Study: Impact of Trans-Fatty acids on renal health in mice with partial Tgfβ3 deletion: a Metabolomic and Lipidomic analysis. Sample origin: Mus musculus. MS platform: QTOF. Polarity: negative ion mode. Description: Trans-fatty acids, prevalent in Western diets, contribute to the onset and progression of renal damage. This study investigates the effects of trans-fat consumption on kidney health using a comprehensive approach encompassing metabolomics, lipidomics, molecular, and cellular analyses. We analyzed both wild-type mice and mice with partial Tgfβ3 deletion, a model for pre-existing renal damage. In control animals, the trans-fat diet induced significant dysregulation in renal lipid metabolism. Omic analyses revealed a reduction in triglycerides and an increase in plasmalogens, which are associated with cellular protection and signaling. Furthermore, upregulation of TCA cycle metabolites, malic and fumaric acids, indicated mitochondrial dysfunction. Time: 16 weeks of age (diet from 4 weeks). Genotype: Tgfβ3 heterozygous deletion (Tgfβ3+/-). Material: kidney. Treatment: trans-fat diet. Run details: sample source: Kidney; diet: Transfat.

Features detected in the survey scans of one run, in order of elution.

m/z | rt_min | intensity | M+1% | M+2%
336.878 | 24.38 | 1.2e3 | - | -
248.937 | 24.38 | 1.1e3 | - | -
447.974 | 24.38 | 1.0e3 | - | -
274.864 | 24.40 | 1.2e3 | - | -
539.897 | 24.40 | 9.7e2 | - | -
262.912 | 24.41 | 1.2e3 | - | -
96.939 | 24.46 | 1.3e3 | - | -
310.860 | 24.48 | 1.2e3 | - | -
162.933 | 24.48 | 1.1e3 | - | -
147.893 | 24.48 | 1.0e3 | - | -
217.952 | 24.50 | 1.0e3 | - | -
306.914 | 24.51 | 1.3e3 | - | -
173.909 | 24.51 | 1.1e3 | - | -
676.968 | 24.55 | 1.0e3 | - | -
105.014 | 24.55 | 9.9e2 | - | -
972.936 | 24.55 | 9.6e2 | - | -
117.936 | 24.56 | 1.0e3 | - | -
336.875 | 24.61 | 1.4e3 | - | -
376.928 | 24.61 | 1.2e3 | - | -
148.950 | 24.61 | 1.1e3 | - | -
204.942 | 24.63 | 3.4e3 | - | -
336.861 | 24.63 | 1.6e3 | - | -
178.952 | 24.63 | 1.4e3 | - | -
573.790 | 24.63 | 9.6e2 | - | -
158.939 | 24.65 | 1.5e3 | - | -
225.897 | 24.65 | 1.0e3 | - | -
131.968 | 24.66 | 9.4e2 | - | -
231.931 | 24.68 | 1.7e3 | - | -
166.923 | 24.70 | 1.3e3 | - | -
350.860 | 24.71 | 1.0e3 | - | -
174.997 | 24.71 | 9.9e2 | - | -
104.953 | 24.76 | 9.4e2 | - | -
196.920 | 24.78 | 1.1e3 | - | -
443.830 | 24.80 | 2.4e3 | - | -
274.864 | 24.80 | 1.2e3 | - | -
336.877 | 24.81 | 1.4e3 | - | -
336.860 | 24.83 | 1.7e3 | - | -
710.969 | 24.83 | 1.0e3 | - | -
582.879 | 24.85 | 1.1e3 | - | -
439.889 | 24.85 | 1.0e3 | - | -
68.996 | 24.86 | 1.5e3 | - | -
404.979 | 24.86 | 9.4e2 | - | -
393.172 | 24.88 | 1.5e3 | - | -
340.204 | 24.88 | 1.1e3 | - | -
308.906 | 24.88 | 9.8e2 | - | -
489.827 | 24.90 | 1.1e3 | - | -
128.997 | 24.93 | 1.1e3 | - | -
104.996 | 24.93 | 9.8e2 | - | -
203.941 | 24.95 | 1.7e3 | - | -
305.878 | 24.95 | 1.0e3 | - | -
236.949 | 24.95 | 1.0e3 | - | -
276.899 | 24.95 | 9.5e2 | - | -
296.989 | 25.01 | 1.0e3 | - | -
606.037 | 25.01 | 9.6e2 | - | -
336.868 | 25.06 | 1.5e3 | - | -
375.951 | 25.06 | 1.0e3 | - | -
339.988 | 25.08 | 1.1e3 | - | -
136.894 | 25.08 | 1.0e3 | - | -
178.911 | 25.08 | 1.0e3 | - | -
328.956 | 25.10 | 1.1e3 | - | -
178.955 | 25.10 | 9.9e2 | - | -
232.892 | 25.11 | 1.1e3 | - | -
459.001 | 25.11 | 9.9e2 | - | -
260.916 | 25.13 | 1.6e3 | - | -
254.935 | 25.13 | 1.5e3 | - | -
213.916 | 25.13 | 1.2e3 | - | -
291.884 | 25.13 | 1.1e3 | - | -
604.800 | 25.13 | 9.8e2 | - | -
474.839 | 25.15 | 1.5e3 | - | -
666.837 | 25.15 | 1.1e3 | - | -
302.927 | 25.15 | 9.7e2 | - | -
324.887 | 25.16 | 2.0e3 | - | -
188.947 | 25.16 | 1.7e3 | - | -
248.884 | 25.16 | 1.2e3 | - | -
776.960 | 25.18 | 1.2e3 | - | -
439.888 | 25.18 | 1.1e3 | - | -
326.875 | 25.18 | 9.5e2 | - | -
188.933 | 25.20 | 1.7e3 | - | -
152.897 | 25.20 | 1.7e3 | - | -
184.920 | 25.20 | 1.3e3 | - | -
476.830 | 25.20 | 1.2e3 | - | -
151.892 | 25.20 | 1.1e3 | - | -
294.181 | 25.20 | 9.8e2 | - | -
88.934 | 25.20 | 9.4e2 | - | -
303.882 | 25.21 | 1.3e3 | - | -
219.952 | 25.21 | 1.2e3 | - | -
826.956 | 25.21 | 1.1e3 | - | -
508.875 | 25.23 | 1.2e3 | - | -
174.997 | 25.23 | 1.1e3 | - | -
310.931 | 25.25 | 3.5e3 | - | -
266.151 | 25.25 | 1.4e3 | - | -
912.939 | 25.25 | 1.1e3 | - | -
248.889 | 25.25 | 1.0e3 | - | -
180.902 | 25.26 | 3.1e3 | - | -
473.284 | 25.26 | 1.3e3 | - | -
148.950 | 25.26 | 1.1e3 | - | -
143.937 | 25.28 | 1.6e3 | - | -
305.862 | 25.28 | 1.4e3 | - | -
974.934 | 25.28 | 1.1e3 | - | -
376.926 | 25.28 | 1.0e3 | - | -
512.971 | 25.30 | 1.2e3 | - | -
306.861 | 25.30 | 9.9e2 | - | -
141.889 | 25.31 | 1.0e3 | - | -
236.928 | 25.33 | 1.2e3 | - | -
644.850 | 25.33 | 1.0e3 | - | -
94.981 | 25.35 | 2.2e3 | - | -
128.933 | 25.35 | 1.3e3 | - | -
157.931 | 25.36 | 1.3e3 | - | -
540.820 | 25.36 | 1.1e3 | - | -
148.954 | 25.36 | 1.1e3 | - | -
354.979 | 25.38 | 1.0e3 | - | -
474.980 | 25.38 | 9.9e2 | - | -
328.955 | 25.40 | 1.2e3 | - | -
250.982 | 25.40 | 1.1e3 | - | -
626.971 | 25.40 | 1.0e3 | - | -
191.931 | 25.41 | 1.6e3 | - | -
254.934 | 25.41 | 1.4e3 | - | -
375.951 | 25.41 | 1.1e3 | - | -
464.877 | 25.41 | 1.0e3 | - | -
310.965 | 25.43 | 1.1e3 | - | -
1000.942 | 25.43 | 1.0e3 | - | -
398.886 | 25.45 | 1.3e3 | - | -
257.917 | 25.45 | 1.1e3 | - | -
224.996 | 25.45 | 9.9e2 | - | -
206.942 | 25.46 | 1.6e3 | - | -
362.943 | 25.48 | 1.5e3 | - | -
219.966 | 25.48 | 1.1e3 | - | -
606.038 | 25.48 | 1.1e3 | - | -
592.835 | 25.50 | 1.2e3 | - | -
248.888 | 25.50 | 1.2e3 | - | -
305.916 | 25.50 | 9.6e2 | - | -
390.875 | 25.51 | 1.2e3 | - | -
696.968 | 25.51 | 1.0e3 | - | -
510.981 | 25.53 | 1.1e3 | - | -
258.984 | 25.53 | 1.1e3 | - | -
374.986 | 25.53 | 1.1e3 | - | -
341.109 | 25.55 | 1.5e3 | - | -
254.987 | 25.55 | 1.4e3 | - | -
151.894 | 25.55 | 1.2e3 | - | -
233.946 | 25.55 | 1.2e3 | - | -
576.973 | 25.55 | 9.5e2 | - | -
392.884 | 25.55 | 9.4e2 | - | -
123.005 | 25.56 | 1.1e3 | - | -
846.957 | 25.56 | 9.7e2 | - | -
180.903 | 25.58 | 2.8e3 | - | -
672.955 | 25.58 | 1.3e3 | - | -
854.967 | 25.58 | 1.1e3 | - | -
174.997 | 25.58 | 1.1e3 | - | -
188.939 | 25.60 | 1.5e3 | - | -
862.942 | 25.60 | 1.2e3 | - | -
165.041 | 25.60 | 1.2e3 | - | -
336.868 | 25.61 | 1.5e3 | - | -
268.897 | 25.61 | 1.4e3 | - | -
250.145 | 25.61 | 1.4e3 | - | -
95.953 | 25.63 | 1.3e3 | - | -
304.983 | 25.63 | 1.2e3 | - | -
232.892 | 25.63 | 1.0e3 | - | -
892.945 | 25.63 | 9.7e2 | - | -
180.912 | 25.65 | 1.8e3 | - | -
330.896 | 25.65 | 1.5e3 | - | -
1049.934 | 25.65 | 9.6e2 | - | -
262.912 | 25.66 | 1.2e3 | - | -
576.861 | 25.66 | 9.9e2 | - | -
478.975 | 25.66 | 9.8e2 | - | -
144.923 | 25.66 | 9.5e2 | - | -
117.936 | 25.68 | 1.1e3 | - | -
131.968 | 25.68 | 1.1e3 | - | -
217.952 | 25.70 | 1.0e3 | - | -
1024.939 | 25.70 | 1.0e3 | - | -
254.931 | 25.71 | 1.1e3 | - | -
248.937 | 25.71 | 1.1e3 | - | -
876.952 | 25.71 | 9.5e2 | - | -
622.959 | 25.73 | 1.2e3 | - | -
344.864 | 25.73 | 1.0e3 | - | -
660.970 | 25.73 | 9.9e2 | - | -
305.861 | 25.75 | 1.7e3 | - | -
137.900 | 25.75 | 1.7e3 | - | -
306.860 | 25.75 | 1.2e3 | - | -
336.860 | 25.76 | 1.9e3 | - | -
521.774 | 25.76 | 1.0e3 | - | -
608.806 | 25.76 | 9.9e2 | - | -
94.917 | 25.78 | 2.2e3 | - | -
200.940 | 25.78 | 1.4e3 | - | -
219.951 | 25.78 | 1.3e3 | - | -
176.950 | 25.80 | 3.9e3 | - | -
680.057 | 25.80 | 9.5e2 | - | -
254.935 | 25.81 | 1.6e3 | - | -
325.905 | 25.81 | 1.4e3 | - | -
336.869 | 25.81 | 1.3e3 | - | -
136.894 | 25.81 | 9.6e2 | - | -
151.896 | 25.83 | 1.3e3 | - | -
335.862 | 25.83 | 1.2e3 | - | -
328.955 | 25.83 | 1.0e3 | - | -
846.957 | 25.83 | 9.6e2 | - | -
143.937 | 25.85 | 1.4e3 | - | -
268.982 | 25.85 | 1.1e3 | - | -
375.952 | 25.85 | 1.0e3 | - | -
154.992 | 25.86 | 1.2e3 | - | -
151.894 | 25.86 | 1.1e3 | - | -
365.889 | 25.88 | 1.2e3 | - | -
104.996 | 25.88 | 1.1e3 | - | -
310.964 | 25.88 | 1.1e3 | - | -
305.915 | 25.90 | 1.0e3 | - | -
393.894 | 25.91 | 1.4e3 | - | -
1144.926 | 25.91 | 1.2e3 | - | -
576.974 | 25.91 | 1.1e3 | - | -
572.962 | 25.91 | 1.0e3 | - | -
392.882 | 25.91 | 9.9e2 | - | -
94.994 | 25.93 | 1.7e3 | - | -
182.898 | 25.93 | 1.6e3 | - | -
924.939 | 25.93 | 1.2e3 | - | -
308.907 | 25.93 | 1.1e3 | - | -
321.892 | 25.93 | 1.0e3 | - | -
250.982 | 25.93 | 1.0e3 | - | -
305.867 | 25.93 | 9.5e2 | - | -
57.951 | 25.95 | 2.5e3 | - | -
881.946 | 25.95 | 1.0e3 | - | -
439.889 | 25.95 | 1.0e3 | - | -
746.964 | 25.95 | 9.8e2 | - | -
180.901 | 25.96 | 3.2e3 | - | -
460.985 | 25.96 | 1.0e3 | - | -
610.974 | 25.96 | 9.7e2 | - | -
269.131 | 25.98 | 1.2e3 | - | -
178.911 | 25.98 | 9.9e2 | - | -
327.185 | 25.98 | 9.4e2 | - | -
904.964 | 26.00 | 1.1e3 | - | -
560.977 | 26.00 | 1.1e3 | - | -
462.975 | 26.01 | 1.1e3 | - | -
233.937 | 26.01 | 1.1e3 | - | -
804.970 | 26.01 | 1.1e3 | - | -
191.000 | 26.03 | 1.1e3 | - | -
134.988 | 26.05 | 1.2e3 | - | -
626.970 | 26.06 | 1.1e3 | - | -
756.956 | 26.06 | 1.0e3 | - | -
116.986 | 26.08 | 1.5e3 | - | -
336.860 | 26.10 | 1.9e3 | - | -
148.949 | 26.10 | 9.8e2 | - | -
246.936 | 26.11 | 1.1e3 | - | -
526.850 | 26.11 | 9.6e2 | - | -
842.949 | 26.11 | 9.5e2 | - | -
188.933 | 26.13 | 1.9e3 | - | -
740.960 | 26.15 | 9.8e2 | - | -
592.838 | 26.15 | 9.5e2 | - | -
489.827 | 26.16 | 1.0e3 | - | -
306.912 | 26.20 | 1.7e3 | - | -
375.951 | 26.20 | 1.5e3 | - | -
232.891 | 26.20 | 1.0e3 | - | -
248.887 | 26.21 | 9.8e2 | - | -
392.877 | 26.21 | 9.4e2 | - | -
254.934 | 26.23 | 1.7e3 | - | -
257.920 | 26.26 | 1.4e3 | - | -
178.978 | 26.26 | 1.2e3 | - | -
680.058 | 26.26 | 1.1e3 | - | -
321.894 | 26.26 | 1.1e3 | - | -
459.002 | 26.28 | 9.6e2 | - | -
258.982 | 26.31 | 1.4e3 | - | -
291.885 | 26.31 | 1.3e3 | - | -
201.894 | 26.31 | 1.0e3 | - | -
61.989 | 26.33 | 1.3e3 | - | -
676.792 | 26.33 | 9.8e2 | - | -
1000.941 | 26.33 | 9.7e2 | - | -
143.937 | 26.35 | 1.9e3 | - | -
219.954 | 26.36 | 1.4e3 | - | -
912.938 | 26.36 | 1.1e3 | - | -
530.865 | 26.36 | 1.0e3 | - | -
524.974 | 26.36 | 1.0e3 | - | -
266.151 | 26.36 | 9.4e2 | - | -
305.914 | 26.38 | 1.2e3 | - | -
160.976 | 26.40 | 2.7e3 | - | -
500.976 | 26.40 | 1.2e3 | - | -
162.933 | 26.40 | 1.2e3 | - | -
178.912 | 26.40 | 1.1e3 | - | -
478.826 | 26.40 | 1.0e3 | - | -
294.885 | 26.40 | 9.6e2 | - | -
660.820 | 26.41 | 1.2e3 | - | -
118.943 | 26.43 | 1.5e3 | - | -
340.204 | 26.43 | 1.1e3 | - | -
154.991 | 26.43 | 1.1e3 | - | -
97.946 | 26.45 | 1.1e3 | - | -
276.895 | 26.46 | 1.1e3 | - | -
250.981 | 26.46 | 1.0e3 | - | -
754.974 | 26.46 | 9.8e2 | - | -
173.909 | 26.48 | 1.0e3 | - | -
539.896 | 26.50 | 1.0e3 | - | -
121.029 | 26.51 | 1.4e3 | - | -
143.939 | 26.51 | 1.3e3 | - | -
876.952 | 26.51 | 9.9e2 | - | -
746.963 | 26.51 | 9.6e2 | - | -
342.852 | 26.55 | 1.2e3 | - | -
624.963 | 26.55 | 1.1e3 | - | -
510.981 | 26.55 | 9.5e2 | - | -
219.950 | 26.56 | 1.3e3 | - | -
792.952 | 26.56 | 1.2e3 | - | -
1030.933 | 26.56 | 9.7e2 | - | -
188.946 | 26.58 | 1.6e3 | - | -
588.896 | 26.58 | 1.0e3 | - | -
148.950 | 26.60 | 1.2e3 | - | -
459.002 | 26.60 | 1.1e3 | - | -
188.933 | 26.61 | 1.7e3 | - | -
248.885 | 26.61 | 1.2e3 | - | -
754.075 | 26.61 | 9.4e2 | - | -
143.937 | 26.63 | 1.6e3 | - | -
174.908 | 26.63 | 1.5e3 | - | -
545.969 | 26.63 | 1.3e3 | - | -
254.934 | 26.65 | 1.8e3 | - | -
256.935 | 26.65 | 1.0e3 | - | -
351.905 | 26.65 | 9.7e2 | - | -
328.955 | 26.66 | 1.2e3 | - | -
353.858 | 26.66 | 1.1e3 | - | -
303.861 | 26.66 | 1.1e3 | - | -
339.874 | 26.66 | 1.0e3 | - | -
344.863 | 26.70 | 9.7e2 | - | -
1049.933 | 26.70 | 9.7e2 | - | -
170.912 | 26.71 | 1.3e3 | - | -
225.897 | 26.73 | 1.1e3 | - | -
233.946 | 26.73 | 1.0e3 | - | -
160.842 | 26.75 | 2.7e3 | - | -
145.896 | 26.75 | 2.2e3 | - | -
178.992 | 26.75 | 1.3e3 | - | -
233.937 | 26.75 | 1.1e3 | - | -
680.057 | 26.75 | 1.0e3 | - | -
478.975 | 26.75 | 9.9e2 | - | -
232.892 | 26.76 | 1.2e3 | - | -
528.972 | 26.76 | 9.8e2 | - | -
257.919 | 26.78 | 1.2e3 | - | -
117.936 | 26.78 | 1.2e3 | - | -
274.863 | 26.78 | 1.1e3 | - | -
505.803 | 26.80 | 1.3e3 | - | -
123.005 | 26.80 | 1.0e3 | - | -
250.145 | 26.80 | 1.0e3 | - | -
128.877 | 26.81 | 3.9e3 | - | -
303.914 | 26.81 | 1.4e3 | - | -
294.885 | 26.81 | 9.9e2 | - | -
950.945 | 26.83 | 1.3e3 | - | -
321.892 | 26.83 | 1.1e3 | - | -
180.901 | 26.85 | 3.4e3 | - | -
372.900 | 26.85 | 1.3e3 | - | -
185.925 | 26.85 | 1.2e3 | - | -
524.975 | 26.85 | 1.1e3 | - | -
88.933 | 26.85 | 9.8e2 | - | -
462.975 | 26.85 | 9.6e2 | - | -
308.907 | 26.86 | 1.0e3 | - | -
912.938 | 26.86 | 1.0e3 | - | -
754.973 | 26.86 | 9.9e2 | - | -
526.850 | 26.86 | 9.8e2 | - | -
508.875 | 26.88 | 1.2e3 | - | -
147.893 | 26.88 | 1.1e3 | - | -
162.933 | 26.88 | 1.0e3 | - | -
172.867 | 26.90 | 1.8e3 | - | -
676.966 | 26.90 | 1.1e3 | - | -
173.909 | 26.90 | 1.0e3 | - | -
437.815 | 26.91 | 1.7e3 | - | -
439.889 | 26.91 | 1.1e3 | - | -
392.880 | 26.91 | 1.1e3 | - | -
480.815 | 26.91 | 9.9e2 | - | -
854.968 | 26.91 | 9.4e2 | - | -
336.860 | 26.93 | 1.9e3 | - | -
305.862 | 26.93 | 1.4e3 | - | -
336.877 | 26.93 | 1.4e3 | - | -
105.014 | 26.95 | 1.4e3 | - | -
620.778 | 26.95 | 9.4e2 | - | -
188.940 | 26.96 | 1.7e3 | - | -
610.975 | 26.96 | 1.1e3 | - | -
310.860 | 26.96 | 1.1e3 | - | -
478.825 | 26.96 | 1.0e3 | - | -
523.778 | 26.96 | 1.0e3 | - | -
235.999 | 26.98 | 2.2e3 | - | -
468.832 | 26.98 | 1.2e3 | - | -
97.946 | 26.98 | 1.0e3 | - | -
131.968 | 26.98 | 9.4e2 | - | -
398.885 | 27.00 | 1.3e3 | - | -
95.953 | 27.00 | 1.3e3 | - | -
618.783 | 27.00 | 1.0e3 | - | -
205.984 | 27.03 | 1.2e3 | - | -
754.076 | 27.03 | 1.1e3 | - | -
365.891 | 27.03 | 9.4e2 | - | -
123.878 | 27.06 | 1.6e3 | - | -
178.977 | 27.06 | 1.3e3 | - | -
540.820 | 27.06 | 1.1e3 | - | -
392.881 | 27.06 | 1.0e3 | - | -
188.947 | 27.08 | 1.5e3 | - | -
233.946 | 27.08 | 1.1e3 | - | -
608.805 | 27.08 | 9.8e2 | - | -
141.888 | 27.10 | 9.8e2 | - | -
376.926 | 27.11 | 9.8e2 | - | -
225.897 | 27.13 | 9.8e2 | - | -
295.989 | 27.15 | 1.3e3 | - | -
342.851 | 27.15 | 1.3e3 | - | -
291.884 | 27.15 | 1.1e3 | - | -
351.906 | 27.15 | 1.0e3 | - | -
117.936 | 27.15 | 1.0e3 | - | -
128.997 | 27.16 | 1.3e3 | - | -
539.897 | 27.16 | 1.1e3 | - | -
148.949 | 27.16 | 1.0e3 | - | -
266.151 | 27.18 | 1.1e3 | - | -
303.882 | 27.18 | 1.1e3 | - | -
336.867 | 27.20 | 1.9e3 | - | -
840.954 | 27.20 | 1.3e3 | - | -
257.922 | 27.20 | 1.2e3 | - | -
217.952 | 27.23 | 1.4e3 | - | -
